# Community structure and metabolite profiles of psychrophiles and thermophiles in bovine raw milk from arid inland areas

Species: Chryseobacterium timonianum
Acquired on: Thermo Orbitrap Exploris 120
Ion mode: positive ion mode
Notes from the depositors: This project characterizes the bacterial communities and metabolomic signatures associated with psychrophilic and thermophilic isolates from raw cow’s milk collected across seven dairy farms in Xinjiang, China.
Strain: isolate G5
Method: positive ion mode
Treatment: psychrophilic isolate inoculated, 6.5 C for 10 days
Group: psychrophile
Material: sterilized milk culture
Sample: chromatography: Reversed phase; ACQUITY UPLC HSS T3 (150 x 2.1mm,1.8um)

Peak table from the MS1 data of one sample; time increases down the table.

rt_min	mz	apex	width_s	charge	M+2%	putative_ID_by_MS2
5.10	112.0181	5.3e5	5	-	-
5.10	100.0113	4.1e5	8	-	-
5.10	251.2011	1.6e6	2	1	2	C16H27O2+
5.10	269.2117	8.4e5	2	1	-
5.13	274.2746	2.1e7	2	1	2
5.14	429.1875	5.1e5	3	1	6
5.15	334.2958	6.0e5	2	1	-	C18H40NO4+
5.16	318.3008	8.8e6	2	1	2
5.16	230.2482	6.5e6	2	1	1
5.16	111.0204	1.6e6	5	-	-
5.16	340.2828	1.0e6	2	1	3
5.16	110.0202	2.8e6	20	-	-
5.17	163.0392	3.7e6	4	1	-
5.17	290.2694	1.6e6	2	1	2	C16H36NO3+
5.17	362.3271	1.7e6	3	1	3	C20H44NO4+
5.20	267.1960	4.3e5	3	1	-
5.20	111.0204	1.7e6	2	-	-
5.20	139.1120	8.7e5	3	1	-
5.22	113.9638	5.8e5	1	-	-
5.22	272.2591	9.9e5	2	1	-	C16H34NO2+
5.23	112.0181	7.9e5	8	-	-
5.25	124.0871	1.3e6	36	-	-	C6H9N3 [M+H]+
5.26	324.2362	1.8e6	2	1	4
5.26	279.1785	4.6e5	2	1	-
5.26	112.0182	9.1e5	3	-	-
5.26	343.2962	4.2e5	2	1	-	C19H39N2O3+
5.27	288.3113	7.3e5	2	-	-
5.27	332.3168	5.6e5	3	1	-	C19H42NO3+
5.27	118.0864	4.8e5	2	-	-
5.27	288.2733	5.5e5	2	-	-
5.28	244.2639	4.1e7	3	1	1	C15H34NO+
5.29	261.1103	4.0e5	3	1	-
5.30	100.0115	8.6e5	2	-	-
5.30	256.2640	5.8e5	3	1	-
5.31	210.1856	4.3e5	3	-	-	C13H24NO+
5.32	200.2376	4.6e5	3	1	-
5.32	288.2901	1.5e8	2	1	2
5.32	111.0203	2.6e6	4	-	-
5.32	149.0235	2.2e6	3	1	-
5.32	223.0969	6.9e5	3	1	-
5.32	310.2720	6.8e5	3	1	-
5.32	118.0864	5.8e5	23	-	-
5.33	110.0202	2.6e6	5	-	-
5.33	111.5193	1.5e6	13	-	-
5.33	124.0871	1.5e6	4	-	-	C6H9N3 [M+H]+
5.33	100.0112	8.7e5	2	-	-
5.33	214.2533	5.7e5	3	1	-
5.34	348.3115	4.2e5	2	1	-	C19H42NO4+
5.35	332.3165	2.6e6	2	1	3	C19H42NO3+
5.35	244.2639	3.2e7	2	1	1	C15H34NO+
5.36	304.2852	3.4e7	2	1	2	C17H38NO3+
5.36	193.1590	1.4e6	4	1	-	C13H21O+
5.36	317.0746	5.1e5	3	1	-
5.36	229.1803	4.3e5	4	-	-
5.36	228.1962	2.0e7	4	1	1	C13H26NO2+
5.36	211.1696	1.1e6	4	1	-	C13H23O2+
5.36	175.1484	8.5e5	4	1	-	C13H19+
5.36	267.1959	5.3e5	2	1	-	C16H27O3+
5.37	250.1782	1.0e7	4	1	1
5.37	111.0204	2.4e6	3	-	-
5.37	443.2336	2.1e6	2	1	4
5.37	163.1121	2.0e6	3	1	-
5.38	316.2852	7.1e5	3	1	-	C18H38NO3+
5.39	336.2611	1.5e6	5	3	-
5.39	302.2697	1.9e6	3	1	-	C17H36NO3+
5.39	503.8879	5.0e5	4	2	-
5.41	279.0939	1.3e6	3	1	3
5.41	301.0760	4.7e5	3	1	-
5.41	286.2747	1.4e6	2	1	-	C17H36NO2+
5.42	111.0204	2.2e6	2	-	-
5.42	258.2796	5.6e5	2	1	-
5.42	113.9638	5.0e5	17	-	-
5.43	110.0202	1.9e6	2	-	-
5.43	364.2677	8.5e5	2	1	4
5.44	324.2362	1.1e7	2	1	4
5.44	111.0204	2.4e6	2	-	-
5.44	100.0113	1.0e6	5	-	-
5.47	269.2118	7.1e5	3	1	-
5.48	111.0204	2.4e6	2	-	-
5.48	223.0642	8.3e5	3	-	-
5.49	327.1422	6.0e5	2	1	-
5.49	305.1602	4.0e5	3	1	-
5.52	302.3059	2.1e6	2	1	2
5.52	302.2697	6.0e5	3	1	-
5.52	318.3009	4.7e5	4	1	-
5.52	111.0204	2.5e6	3	-	-
5.52	111.5193	1.5e6	3	1	1
5.53	346.3321	5.7e5	2	1	-
5.53	158.1542	2.4e6	3	1	-	C9H20NO+
5.54	110.0202	1.8e6	7	-	-
5.54	258.2796	1.1e6	3	1	-
5.54	112.0190	9.7e5	1	-	-
5.55	111.5193	1.8e6	2	-	-
5.59	111.0204	2.8e6	5	-	-
5.59	438.1379	7.0e5	3	1	4
5.59	433.1825	4.5e5	3	1	-
5.62	364.2676	1.5e6	2	1	4
5.64	111.0204	3.0e6	8	-	-
5.64	111.5193	2.1e6	7	-	-
5.64	100.0113	1.3e6	9	-	-
